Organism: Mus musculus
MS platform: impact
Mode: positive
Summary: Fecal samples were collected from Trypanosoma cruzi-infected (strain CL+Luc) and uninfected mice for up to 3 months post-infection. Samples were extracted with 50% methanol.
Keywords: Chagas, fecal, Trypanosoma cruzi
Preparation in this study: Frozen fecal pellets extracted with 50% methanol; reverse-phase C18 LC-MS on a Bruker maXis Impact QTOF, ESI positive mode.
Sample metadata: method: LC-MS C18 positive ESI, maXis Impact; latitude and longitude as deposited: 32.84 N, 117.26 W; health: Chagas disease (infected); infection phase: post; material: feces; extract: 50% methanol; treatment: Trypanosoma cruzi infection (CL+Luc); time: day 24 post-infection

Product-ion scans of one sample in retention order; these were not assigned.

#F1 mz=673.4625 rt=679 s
117.0957 | 100
670.2091 | 93
175.1371 | 74
670.4448 | 70
563.3745 | 66
505.3356 | 64
670.7047 | 63
447.2955 | 62
669.9458 | 61
233.1807 | 56
621.4191 | 53
652.9338 | 51
670.9471 | 50
157.1259 | 50
99.0867 | 47
389.2529 | 47
87.0503 | 43
431.2792 | 41
133.0892 | 40
671.4515 | 40
547.3667 | 38
653.1869 | 33

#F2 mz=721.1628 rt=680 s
721.1627 | 100
460.3038 | 5
431.2833 | 5
117.0962 | 4
447.2944 | 4
679.4635 | 4
438.2910 | 4
402.2612 | 4
467.3124 | 4
489.3239 | 4
496.3336 | 4
518.3457 | 4
409.2695 | 4
505.3370 | 4
621.4190 | 3
665.4479 | 3
433.2790 | 3
389.2541 | 3
563.3785 | 3
525.3550 | 3
380.2490 | 3
491.3217 | 3

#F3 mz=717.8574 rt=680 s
438.2906 | 100
460.3047 | 99
489.3245 | 92
431.2832 | 90
467.3130 | 90
433.2795 | 87
117.0963 | 86
621.4199 | 84
409.2695 | 83
447.2950 | 83
402.2625 | 83
505.3353 | 79
175.1377 | 79
518.3459 | 77
679.4619 | 76
389.2526 | 72
665.4464 | 68
380.2498 | 68
563.3770 | 67
491.3210 | 66
496.3322 | 65
549.3618 | 60

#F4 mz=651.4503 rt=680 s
648.4410 | 100
649.4363 | 80
651.4495 | 78
649.1877 | 74
117.0965 | 72
648.9372 | 65
533.3493 | 60
504.3246 | 56
540.3547 | 52
497.8291 | 50
467.3140 | 49
133.0901 | 48
519.3347 | 48
438.2908 | 47
511.3380 | 45
175.1393 | 45
424.2745 | 43
439.2796 | 42
482.3191 | 41
475.3136 | 39
570.3724 | 39
381.2416 | 39

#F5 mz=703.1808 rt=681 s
438.2915 | 100
467.3109 | 96
679.4620 | 94
409.2707 | 93
447.2952 | 92
701.4818 | 87
505.3369 | 83
496.3320 | 78
563.3785 | 75
621.4210 | 74
389.2533 | 65
380.2496 | 64
525.3539 | 54
117.0965 | 54
175.1377 | 44
467.8120 | 42
496.8338 | 38
438.7939 | 37
554.3733 | 37
409.7724 | 35
351.2289 | 34
371.2449 | 33

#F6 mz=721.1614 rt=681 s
721.1619 | 100
438.2916 | 5
460.3031 | 5
431.2824 | 5
447.2935 | 4
467.3096 | 4
679.4614 | 4
489.3235 | 4
117.0959 | 4
402.2615 | 4
409.2699 | 3
505.3359 | 3
621.4191 | 3
496.3316 | 3
433.2790 | 3
491.3210 | 3
518.3445 | 3
665.4468 | 3
380.2491 | 3
563.3755 | 3
607.4045 | 3
175.1368 | 3

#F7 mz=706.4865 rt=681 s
706.4863 | 100
447.2943 | 9
438.2906 | 8
467.3111 | 8
679.4618 | 8
409.2703 | 7
505.3365 | 7
621.4182 | 7
496.3328 | 6
389.2538 | 6
563.3782 | 6
525.3530 | 6
380.2481 | 6
117.0957 | 5
467.8122 | 4
554.3745 | 4
438.7926 | 4
175.1371 | 4
351.2270 | 3
496.8336 | 3
409.7706 | 3
686.8005 | 3

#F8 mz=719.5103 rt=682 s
460.3040 | 100
117.0958 | 100
505.3364 | 96
679.4601 | 94
433.2778 | 93
447.2926 | 93
438.2906 | 92
489.3227 | 92
431.2827 | 89
467.3098 | 82
621.4185 | 78
563.3763 | 77
665.4462 | 76
491.3201 | 73
175.1373 | 72
496.3329 | 70
402.2609 | 70
409.2697 | 68
607.4056 | 68
518.3454 | 66
389.2543 | 64
549.3614 | 60

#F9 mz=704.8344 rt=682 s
447.2939 | 100
679.4601 | 93
621.4183 | 86
467.3108 | 82
505.3348 | 81
438.2895 | 76
409.2687 | 76
389.2533 | 70
563.3778 | 68
496.3315 | 62
525.3527 | 58
117.0959 | 57
175.1378 | 51
380.2485 | 46
438.7919 | 40
554.3748 | 39
701.8133 | 39
186.1281 | 37
467.8129 | 36
409.7717 | 35
496.8334 | 34
680.4623 | 31

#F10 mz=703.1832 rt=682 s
438.2900 | 100
679.4603 | 99
447.2945 | 97
496.3315 | 91
467.3110 | 91
505.3357 | 90
621.4185 | 87
409.2700 | 87
389.2529 | 84
563.3774 | 75
380.2483 | 68
525.3528 | 62
117.0958 | 58
467.8118 | 53
175.1369 | 50
554.3729 | 47
701.4801 | 46
438.7918 | 45
496.8332 | 39
409.7720 | 39
186.1282 | 38
371.2428 | 35

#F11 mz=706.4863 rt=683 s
706.4868 | 100
438.2902 | 8
467.3114 | 8
679.4611 | 7
447.2942 | 7
621.4190 | 7
496.3319 | 7
409.2704 | 7
505.3363 | 6
563.3781 | 6
380.2484 | 5
525.3529 | 5
389.2535 | 5
117.0961 | 4
438.7925 | 4
496.8333 | 4
467.8137 | 4
554.3724 | 3
680.4642 | 3
175.1371 | 3
525.8549 | 3
409.7715 | 3

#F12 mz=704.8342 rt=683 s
679.4611 | 100
447.2953 | 100
467.3119 | 94
621.4194 | 93
505.3366 | 91
409.2701 | 90
563.3771 | 83
438.2899 | 83
496.3318 | 77
389.2529 | 71
117.0957 | 60
525.3522 | 59
380.2500 | 54
175.1374 | 45
438.7922 | 44
467.8129 | 43
554.3739 | 42
496.8339 | 42
186.1287 | 36
680.4641 | 36
351.2285 | 35
233.1777 | 35

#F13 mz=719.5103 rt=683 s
117.0962 | 100
447.2946 | 88
431.2822 | 82
679.4600 | 78
433.2791 | 70
489.3234 | 69
505.3374 | 69
467.3113 | 67
665.4474 | 66
563.3792 | 65
175.1370 | 65
389.2538 | 65
460.3046 | 64
438.2889 | 64
607.4032 | 62
621.4191 | 60
491.3194 | 59
518.3463 | 57
549.3633 | 57
409.2682 | 57
496.3338 | 56
402.2623 | 56

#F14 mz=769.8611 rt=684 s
769.8599 | 100
175.1373 | 5
475.3102 | 5
117.0964 | 5
721.1598 | 5
504.3279 | 4
447.2946 | 4
446.2865 | 4
467.3101 | 4
533.3530 | 4
721.4981 | 4
99.0857 | 4
417.2673 | 4
679.4611 | 3
737.5004 | 3
409.2696 | 3
563.3757 | 3
720.8297 | 3
388.2448 | 3
505.3359 | 3
405.2501 | 3
496.3339 | 3

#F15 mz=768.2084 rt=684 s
117.0962 | 100
447.2951 | 78
721.1618 | 77
563.3773 | 70
467.3119 | 62
504.3257 | 62
505.3336 | 60
175.1365 | 60
438.2902 | 59
720.8261 | 58
157.1255 | 56
446.2883 | 55
737.5027 | 53
764.8544 | 53
562.3698 | 53
753.4966 | 53
417.2672 | 52
765.1890 | 51
679.4568 | 49
99.0863 | 49
475.3078 | 47
721.4996 | 46

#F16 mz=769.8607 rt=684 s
769.8607 | 100
475.3091 | 6
447.2948 | 5
721.1622 | 5
446.2881 | 5
505.3361 | 4
175.1368 | 4
117.0964 | 4
504.3317 | 4
496.3312 | 4
417.2654 | 4
409.2684 | 4
562.3722 | 4
157.1268 | 4
679.4612 | 4
720.8309 | 4
438.2907 | 3
753.4968 | 3
533.3496 | 3
467.3116 | 3
621.4175 | 3
475.8114 | 3

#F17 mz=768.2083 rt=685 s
175.1373 | 100
117.0957 | 94
447.2957 | 73
621.4192 | 67
721.1622 | 64
737.5048 | 62
475.3058 | 60
504.3299 | 58
720.8279 | 57
417.2671 | 57
505.3335 | 57
438.2914 | 56
695.4501 | 54
496.3309 | 51
765.1911 | 50
409.2696 | 49
446.2863 | 48
563.3771 | 47
533.3510 | 46
679.4608 | 46
562.3700 | 46
525.3546 | 45

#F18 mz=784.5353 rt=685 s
784.5366 | 100
117.0961 | 5
555.3663 | 5
497.3241 | 5
439.2801 | 5
438.2873 | 4
737.5026 | 4
410.2589 | 4
468.3027 | 4
526.3458 | 4
409.2702 | 4
584.3840 | 4
467.3087 | 4
175.1374 | 4
739.4873 | 3
505.3373 | 3
679.4564 | 3
389.2500 | 3
496.3279 | 3
563.3765 | 3
99.0860 | 3
157.1270 | 3

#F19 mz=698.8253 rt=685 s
447.2937 | 100
505.3369 | 99
621.4199 | 86
679.4613 | 82
117.0958 | 81
563.3785 | 80
389.2524 | 79
175.1370 | 76
467.3118 | 71
438.2915 | 70
409.2702 | 62
496.3302 | 59
233.1781 | 50
380.2480 | 49
525.3518 | 45
99.0851 | 42
157.1255 | 38
467.8132 | 37
371.2445 | 35
438.7931 | 31
554.3704 | 30
331.2113 | 30

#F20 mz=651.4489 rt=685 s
651.4432 | 100
467.3123 | 97
496.3337 | 85
380.2514 | 82
525.3615 | 80
649.4445 | 79
489.3196 | 79
547.3693 | 76
648.4360 | 75
431.2850 | 71
433.2755 | 68
460.2993 | 66
409.2724 | 65
117.0947 | 65
133.0895 | 63
476.2956 | 62
491.3153 | 62
563.3635 | 60
438.2878 | 57
438.7884 | 56
639.4023 | 56
505.3307 | 53

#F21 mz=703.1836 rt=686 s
438.2909 | 100
447.2950 | 94
467.3108 | 93
679.4617 | 93
409.2697 | 87
505.3353 | 82
496.3314 | 80
621.4192 | 80
563.3771 | 75
389.2535 | 69
525.3530 | 65
380.2490 | 59
117.0956 | 53
467.8130 | 46
554.3740 | 44
175.1369 | 44
438.7918 | 44
496.8322 | 39
409.7723 | 37
700.2165 | 37
680.4637 | 35
583.3943 | 33

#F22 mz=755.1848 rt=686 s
755.1846 | 100
706.4875 | 9
706.1503 | 7
706.8208 | 7
511.3372 | 6
453.2947 | 6
424.2748 | 5
467.3117 | 5
482.3161 | 5
395.2554 | 5
737.5033 | 5
117.0967 | 5
438.2897 | 4
389.2549 | 4
540.3580 | 4
496.3306 | 4
409.2700 | 4
505.3384 | 4
709.4692 | 4
447.2942 | 4
380.2489 | 4
735.5016 | 3

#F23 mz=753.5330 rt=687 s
706.4851 | 100
706.1525 | 99
750.5155 | 64
706.8215 | 59
117.0959 | 58
482.3144 | 54
453.2947 | 52
175.1375 | 50
447.2965 | 50
505.3344 | 44
737.4983 | 42
424.2732 | 42
496.3354 | 41
750.8465 | 41
467.3103 | 40
563.3800 | 40
750.1783 | 40
679.4617 | 39
511.3383 | 39
621.4192 | 38
651.4309 | 37
438.2910 | 37

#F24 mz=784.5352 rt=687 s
784.5366 | 100
468.3006 | 6
497.3245 | 5
409.2689 | 5
439.2823 | 4
117.0962 | 4
438.2885 | 4
447.2943 | 4
679.4583 | 4
381.2379 | 4
175.1362 | 4
496.3335 | 4
737.5004 | 4
555.3609 | 4
157.1263 | 4
410.2598 | 4
526.3438 | 3
467.3114 | 3
621.4187 | 3
505.3316 | 3
391.2343 | 3
525.3498 | 3

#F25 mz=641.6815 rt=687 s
641.6811 | 100
431.2827 | 6
438.2895 | 6
447.2913 | 5
547.3642 | 5
541.3489 | 4
439.2871 | 4
490.3123 | 4
409.2722 | 4
554.3747 | 4
453.2957 | 4
496.3341 | 4
476.2960 | 4
402.2599 | 4
525.3470 | 3
389.2404 | 3
621.4115 | 3
424.2727 | 3
117.0966 | 3
639.3943 | 3
540.3513 | 3
403.2546 | 3

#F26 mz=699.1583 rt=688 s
447.2948 | 100
505.3362 | 90
438.2905 | 82
117.0961 | 82
621.4201 | 82
679.4605 | 82
389.2539 | 79
563.3773 | 79
409.2697 | 74
467.3108 | 69
175.1370 | 64
496.3333 | 53
380.2494 | 50
525.3524 | 50
186.1285 | 37
157.1268 | 37
554.3744 | 35
99.0862 | 33
438.7928 | 31
233.1777 | 31
313.2014 | 31
331.2115 | 29

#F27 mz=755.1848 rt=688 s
755.1860 | 100
706.4868 | 7
706.1534 | 6
706.8188 | 6
482.3163 | 5
424.2773 | 5
438.2895 | 5
175.1369 | 4
453.2964 | 4
540.3564 | 4
117.0956 | 4
447.2959 | 4
511.3391 | 4
569.3790 | 4
679.4607 | 4
737.5043 | 4
419.2628 | 4
409.2709 | 4
467.3109 | 3
395.2538 | 3
621.4182 | 3
496.3337 | 3

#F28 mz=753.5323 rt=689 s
706.4861 | 100
706.1525 | 95
117.0960 | 68
706.8239 | 63
175.1373 | 59
737.5058 | 57
453.2928 | 57
438.2916 | 56
447.2934 | 52
482.3185 | 51
419.2630 | 51
409.2685 | 51
621.4187 | 49
511.3390 | 48
424.2725 | 47
563.3768 | 46
395.2529 | 46
679.4631 | 44
467.3115 | 44
709.4700 | 43
505.3356 | 40
389.2532 | 40

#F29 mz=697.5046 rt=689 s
505.3369 | 100
447.2940 | 100
117.0959 | 96
438.2906 | 94
409.2711 | 90
467.3112 | 82
496.3321 | 79
621.4186 | 75
525.3524 | 72
563.3766 | 71
389.2533 | 66
679.4599 | 60
380.2500 | 59
175.1377 | 59
233.1785 | 46
186.1274 | 43
438.7929 | 42
157.1257 | 40
496.8347 | 39
467.8137 | 38
313.2032 | 37
525.8534 | 35

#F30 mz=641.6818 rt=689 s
641.6820 | 100
438.2916 | 6
496.3338 | 5
467.3095 | 5
447.2852 | 5
639.3994 | 5
409.2701 | 5
117.0949 | 5
505.3327 | 4
460.3058 | 4
554.3784 | 4
476.2983 | 4
621.4153 | 4
525.3527 | 3
518.3497 | 3
380.2509 | 3
402.2637 | 3
418.2602 | 3
424.2762 | 3
175.1364 | 3
487.3337 | 3
612.4185 | 3

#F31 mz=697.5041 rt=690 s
447.2951 | 100
438.2912 | 91
467.3121 | 90
409.2703 | 89
505.3360 | 74
175.1370 | 72
117.0959 | 69
563.3795 | 68
496.3318 | 68
389.2524 | 64
621.4203 | 59
380.2479 | 54
233.1782 | 50
679.4633 | 49
525.3550 | 48
467.8170 | 46
157.1083 | 40
157.1265 | 40
438.7929 | 37
525.8560 | 36
409.7718 | 35
554.3752 | 35

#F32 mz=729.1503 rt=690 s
706.4885 | 100
706.1531 | 98
706.8227 | 74
707.1563 | 36
725.8344 | 34
725.4980 | 28
726.1717 | 27
707.4907 | 16
726.5015 | 14
707.8285 | 6
726.8409 | 6
727.4761 | 4
711.2253 | 4
727.1577 | 2

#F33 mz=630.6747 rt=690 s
630.6754 | 100
226.9564 | 6
467.3146 | 3
518.3477 | 3
525.3518 | 3
627.4238 | 3
402.2610 | 2
583.3988 | 2
496.8395 | 2
409.2735 | 2
496.3320 | 2
117.0946 | 2
425.2654 | 2
454.2893 | 2
584.3843 | 2
158.9685 | 2
460.3074 | 2
497.3299 | 2
489.3357 | 2
577.3923 | 2
446.2920 | 2
519.3303 | 2

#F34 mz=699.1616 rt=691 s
447.2964 | 100
505.3367 | 100
117.0962 | 86
679.4642 | 85
467.3129 | 84
563.3782 | 81
621.4198 | 79
389.2548 | 76
409.2714 | 72
438.2928 | 68
175.1374 | 67
496.3349 | 64
380.2484 | 63
525.3531 | 53
233.1786 | 41
554.3764 | 31
99.0861 | 31
409.7731 | 30
87.0502 | 29
438.7935 | 28
157.1273 | 28
351.2285 | 26

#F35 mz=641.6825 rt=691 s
641.6815 | 100
496.3337 | 6
621.4143 | 5
525.3538 | 5
639.3998 | 5
476.2962 | 5
467.3119 | 4
438.2899 | 4
525.8528 | 4
409.2707 | 4
534.3401 | 4
447.2904 | 4
605.4077 | 3
380.2486 | 3
117.0951 | 3
389.2510 | 3
496.8352 | 3
460.3007 | 3
583.3923 | 3
563.3685 | 3
554.3767 | 3
581.3575 | 3

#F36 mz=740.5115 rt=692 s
740.5111 | 100
721.1658 | 9
720.8309 | 8
117.0959 | 6
460.3068 | 6
431.2859 | 5
489.3268 | 5
402.2659 | 5
563.3771 | 5
505.3372 | 4
547.3651 | 4
496.3360 | 4
721.4987 | 4
737.5023 | 4
438.2909 | 4
409.2693 | 4
679.4652 | 4
447.2957 | 4
467.3118 | 4
621.4186 | 4
175.1367 | 4
389.2544 | 4

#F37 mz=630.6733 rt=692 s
630.6760 | 100
226.9541 | 4
467.3125 | 4
409.2683 | 4
158.9688 | 4
496.3277 | 3
554.3780 | 3
438.2924 | 3
117.0970 | 3
483.3192 | 3
460.8063 | 3
554.8783 | 3
482.3088 | 2
497.3306 | 2
447.2889 | 2
460.3038 | 2
133.0896 | 2
453.2895 | 2
363.2064 | 2
403.2527 | 2
396.2423 | 2
424.2723 | 2

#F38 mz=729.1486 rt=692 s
706.4875 | 100
725.8356 | 99
706.1541 | 93
726.1695 | 75
706.8237 | 72
725.4995 | 69
726.5049 | 36
707.1567 | 36
726.8381 | 15
707.4915 | 14
707.8253 | 5
727.4767 | 5
725.1628 | 4
727.1694 | 4
725.9924 | 4
711.2211 | 3
117.0961 | 3
711.4709 | 3
175.1377 | 2
725.4091 | 2

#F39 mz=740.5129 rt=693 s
740.5109 | 100
431.2821 | 6
460.3064 | 6
409.2697 | 5
737.5029 | 5
467.3112 | 5
518.3508 | 5
489.3252 | 5
447.2954 | 5
438.2925 | 5
547.3666 | 5
496.3313 | 4
117.0965 | 4
721.1634 | 4
505.3377 | 4
665.4464 | 4
433.2809 | 4
175.1378 | 4
679.4615 | 4
380.2500 | 4
720.8300 | 4
496.8362 | 3

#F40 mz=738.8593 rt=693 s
735.8394 | 100
489.3265 | 90
447.2961 | 89
431.2839 | 84
679.4603 | 80
175.1367 | 77
389.2563 | 76
467.3127 | 75
438.2915 | 74
117.0968 | 74
621.4197 | 72
563.3783 | 71
735.5056 | 71
460.3039 | 71
736.5013 | 69
736.1725 | 69
433.2809 | 67
505.3343 | 66
409.2690 | 66
233.1787 | 64
518.3458 | 64
721.1638 | 64

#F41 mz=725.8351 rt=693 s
725.8348 | 100
706.4881 | 67
706.1542 | 63
706.8215 | 38
707.1580 | 17
438.2933 | 9
447.2947 | 9
496.3334 | 9
467.3133 | 8
679.4644 | 7
722.1693 | 7
505.3383 | 7
525.3534 | 7
621.4217 | 7
722.4888 | 7
409.2685 | 7
117.0961 | 6
563.3815 | 6
707.4871 | 6
389.2539 | 5
380.2494 | 5
409.7706 | 5

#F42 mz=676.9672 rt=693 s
674.9544 | 100
674.7054 | 96
676.9645 | 95
117.0963 | 90
675.4557 | 89
674.4510 | 81
482.3185 | 63
584.3856 | 60
475.3076 | 59
439.2819 | 57
497.3171 | 55
577.3746 | 52
175.1395 | 52
467.3150 | 51
177.1177 | 51
563.3674 | 50
533.3459 | 49
389.2563 | 46
410.2585 | 45
591.3975 | 45
454.2831 | 45
526.3438 | 43

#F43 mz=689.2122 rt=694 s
689.2113 | 100
686.8033 | 30
687.1359 | 26
687.4730 | 21
117.0976 | 7
157.1279 | 7
686.4615 | 7
175.1368 | 5
505.3295 | 5
670.4639 | 5
679.4554 | 5
99.0853 | 5
686.1324 | 5
87.0507 | 5
177.1154 | 5
446.2853 | 5
563.3796 | 5
133.0907 | 5
424.2772 | 5
197.1212 | 4
432.2799 | 4
389.2488 | 4

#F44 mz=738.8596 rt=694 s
117.0962 | 100
431.2842 | 95
460.3038 | 90
489.3234 | 87
438.2910 | 87
175.1373 | 85
447.2945 | 85
409.2704 | 81
679.4617 | 81
467.3121 | 77
496.3328 | 75
518.3472 | 74
402.2623 | 73
433.2796 | 72
723.4908 | 72
563.3784 | 70
505.3405 | 69
665.4453 | 68
491.3233 | 65
389.2545 | 65
735.5037 | 61
547.3694 | 60

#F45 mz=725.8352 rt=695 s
725.8360 | 100
706.4893 | 32
706.1552 | 28
706.8241 | 17
438.2906 | 10
496.3322 | 9
707.1557 | 8
409.2711 | 8
467.3123 | 8
447.2970 | 7
505.3378 | 6
621.4229 | 6
679.4632 | 6
389.2531 | 6
525.3539 | 5
380.2492 | 5
117.0963 | 5
554.3740 | 5
563.3798 | 5
496.8332 | 4
467.8144 | 4
186.1285 | 4

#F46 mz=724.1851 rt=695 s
721.1650 | 100
720.8305 | 69
721.4981 | 68
706.4895 | 44
706.1532 | 41
721.8348 | 36
447.2951 | 19
706.8212 | 18
467.3126 | 17
496.3338 | 17
438.2918 | 16
409.2693 | 16
679.4638 | 15
505.3362 | 15
389.2555 | 14
117.0956 | 14
621.4182 | 13
722.4913 | 12
722.1673 | 12
563.3787 | 11
525.3556 | 10
380.2504 | 10

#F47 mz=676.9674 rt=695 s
175.1375 | 100
117.0969 | 98
388.2463 | 82
674.7067 | 80
505.3352 | 74
656.4430 | 73
497.3271 | 66
676.9611 | 63
489.3271 | 58
674.9502 | 54
177.1170 | 52
563.3756 | 52
511.3405 | 51
533.3525 | 51
133.0900 | 49
389.2540 | 49
526.3492 | 48
540.3578 | 48
99.0858 | 48
675.4496 | 47
467.3052 | 46
115.0829 | 46

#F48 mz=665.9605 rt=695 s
663.6951 | 100
665.9583 | 92
663.4466 | 78
663.9465 | 72
117.0959 | 40
664.2003 | 38
175.1378 | 37
468.3036 | 37
226.9555 | 35
409.2685 | 33
525.3568 | 32
505.3310 | 32
446.2915 | 32
504.3325 | 30
555.3730 | 28
562.3742 | 28
511.3427 | 28
417.2675 | 28
577.3819 | 27
475.3143 | 26
554.3707 | 25
563.3770 | 25

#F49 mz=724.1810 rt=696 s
721.1632 | 100
720.8269 | 77
721.4961 | 59
706.1532 | 51
706.4892 | 41
447.2950 | 39
409.2707 | 37
721.8312 | 36
438.2884 | 34
467.3110 | 33
679.4618 | 30
563.3766 | 30
621.4180 | 29
389.2535 | 29
380.2490 | 29
505.3371 | 28
496.3322 | 28
706.8201 | 26
175.1376 | 23
117.0963 | 23
525.3532 | 23
496.8358 | 19

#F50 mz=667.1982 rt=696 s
667.1982 | 100
663.9474 | 7
663.6976 | 6
505.3343 | 5
664.1951 | 4
226.9559 | 4
497.3262 | 4
555.3656 | 4
533.3492 | 4
439.2809 | 4
446.2870 | 4
490.3123 | 4
417.2706 | 4
583.3972 | 4
432.2717 | 4
431.2771 | 4
475.3069 | 4
563.3701 | 4
511.3402 | 4
504.3271 | 4
419.2659 | 3
482.3102 | 3

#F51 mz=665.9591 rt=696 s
665.9556 | 100
663.4437 | 53
663.6938 | 52
226.9552 | 52
663.9451 | 44
388.2457 | 38
664.4454 | 34
577.3777 | 33
133.0903 | 32
554.3774 | 28
117.0959 | 28
467.3103 | 28
569.3814 | 27
664.1987 | 26
504.3292 | 26
158.9710 | 25
533.3498 | 25
453.2930 | 25
496.3356 | 24
175.1372 | 24
548.3575 | 24
409.7701 | 23

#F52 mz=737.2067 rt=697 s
431.2838 | 100
489.3245 | 99
460.3044 | 98
438.2924 | 89
402.2633 | 85
467.3112 | 85
117.0962 | 82
518.3457 | 79
409.2703 | 75
175.1372 | 73
496.3313 | 70
679.4626 | 70
447.2965 | 70
389.2545 | 65
491.3182 | 62
723.4871 | 62
505.3352 | 62
433.2781 | 61
563.3785 | 60
621.4182 | 59
373.2411 | 55
665.4462 | 55

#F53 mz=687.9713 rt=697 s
667.4504 | 100
686.4509 | 56
667.6971 | 55
117.0954 | 53
438.2935 | 48
686.1212 | 35
447.2904 | 34
175.1347 | 33
685.4575 | 33
431.2792 | 33
547.3642 | 33
467.3163 | 32
554.8843 | 32
667.9491 | 31
670.4534 | 31
655.3949 | 30
505.3349 | 30
433.2723 | 30
665.4376 | 30
679.4593 | 29
157.1261 | 29
525.8555 | 29

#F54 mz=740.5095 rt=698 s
740.5090 | 100
431.2830 | 5
489.3242 | 4
409.2690 | 4
737.4999 | 4
117.0964 | 4
460.3029 | 4
467.3094 | 4
438.2898 | 4
402.2610 | 4
496.3294 | 4
447.2943 | 4
518.3449 | 3
679.4617 | 3
433.2796 | 3
547.3651 | 3
723.4857 | 3
505.3369 | 3
175.1370 | 3
621.4186 | 3
563.3770 | 3
525.3525 | 3

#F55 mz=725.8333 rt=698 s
725.8336 | 100
467.3103 | 7
438.2908 | 7
496.3328 | 7
409.2701 | 7
706.4860 | 7
447.2934 | 7
679.4589 | 6
505.3372 | 6
525.3527 | 6
706.1522 | 5
563.3771 | 5
389.2532 | 5
621.4169 | 5
467.8134 | 5
380.2492 | 4
438.7908 | 4
554.3725 | 4
496.8335 | 4
117.0956 | 3
186.1281 | 3
525.8549 | 3

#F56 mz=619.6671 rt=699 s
619.6661 | 100
617.4062 | 7
496.3311 | 6
447.2939 | 5
467.3126 | 5
438.2881 | 4
489.3196 | 3
461.2955 | 3
617.9106 | 3
487.3178 | 3
525.3533 | 3
461.7953 | 3
313.2061 | 3
573.3561 | 3
554.3773 | 2
409.2695 | 2
490.3161 | 2
389.2513 | 2
584.8958 | 2
175.1356 | 2
374.2329 | 2
606.3913 | 2

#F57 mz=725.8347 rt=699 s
725.8348 | 100
467.3115 | 8
438.2903 | 8
496.3331 | 8
409.2703 | 7
447.2950 | 7
679.4620 | 6
505.3360 | 6
525.3527 | 5
621.4194 | 5
389.2532 | 5
563.3788 | 5
380.2494 | 4
438.7930 | 4
554.3745 | 4
467.8147 | 4
496.8330 | 4
117.0960 | 4
175.1378 | 3
525.8545 | 3
409.7727 | 3
706.4862 | 3

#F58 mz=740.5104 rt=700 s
740.5102 | 100
460.3051 | 5
438.2913 | 5
409.2707 | 4
737.5007 | 4
518.3442 | 4
431.2828 | 4
496.3306 | 4
467.3117 | 4
447.2951 | 3
117.0955 | 3
723.4878 | 3
489.3231 | 3
547.3668 | 3
525.3532 | 3
433.2781 | 3
505.3366 | 3
402.2622 | 3
621.4184 | 3
679.4621 | 3
665.4442 | 3
389.2536 | 3

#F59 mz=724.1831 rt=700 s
438.2905 | 100
496.3325 | 96
467.3123 | 94
679.4617 | 94
447.2950 | 93
409.2694 | 91
621.4190 | 81
525.3530 | 74
505.3357 | 74
563.3792 | 70
389.2530 | 66
117.0956 | 62
467.8130 | 62
175.1377 | 60
380.2492 | 57
554.3748 | 50
721.1611 | 49
496.8334 | 42
438.7922 | 41
186.1282 | 38
525.8533 | 37
233.1792 | 36

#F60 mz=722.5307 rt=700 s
467.3114 | 100
496.3331 | 84
447.2956 | 81
438.2903 | 79
679.4602 | 76
525.3531 | 70
409.2703 | 69
389.2523 | 67
505.3380 | 67
621.4185 | 63
380.2481 | 60
563.3790 | 57
117.0963 | 48
467.8128 | 46
554.3732 | 46
438.7913 | 45
496.8340 | 43
175.1371 | 39
525.8541 | 36
186.1278 | 35
583.3951 | 33
409.7724 | 31

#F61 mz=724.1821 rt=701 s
467.3115 | 100
496.3333 | 93
438.2903 | 93
447.2941 | 89
409.2696 | 85
679.4603 | 82
621.4186 | 80
505.3357 | 78
563.3760 | 75
117.0960 | 71
389.2533 | 67
525.3536 | 65
380.2487 | 62
496.8335 | 52
554.3727 | 51
175.1369 | 47
467.8123 | 46
186.1279 | 39
409.7708 | 39
438.7933 | 38
680.4647 | 38
525.8553 | 37

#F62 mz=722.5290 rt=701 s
467.3116 | 100
438.2906 | 87
496.3320 | 81
409.2693 | 80
447.2941 | 78
679.4612 | 75
621.4195 | 65
505.3363 | 62
525.3517 | 60
563.3750 | 57
389.2526 | 56
380.2492 | 55
117.0961 | 52
554.3740 | 49
467.8130 | 48
438.7923 | 44
175.1367 | 40
496.8346 | 37
409.7719 | 34
525.8546 | 32
583.3945 | 30
186.1285 | 28

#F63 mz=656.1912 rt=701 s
656.1910 | 100
117.0960 | 6
511.3365 | 5
505.3336 | 4
577.3780 | 4
569.3789 | 4
467.3078 | 4
446.2837 | 4
652.6863 | 4
468.3001 | 4
540.3646 | 4
490.3117 | 4
395.2561 | 3
533.3481 | 3
453.7987 | 3
431.2812 | 3
403.2497 | 3
424.2750 | 3
496.3320 | 3
482.3157 | 3
447.2871 | 3
453.2972 | 3
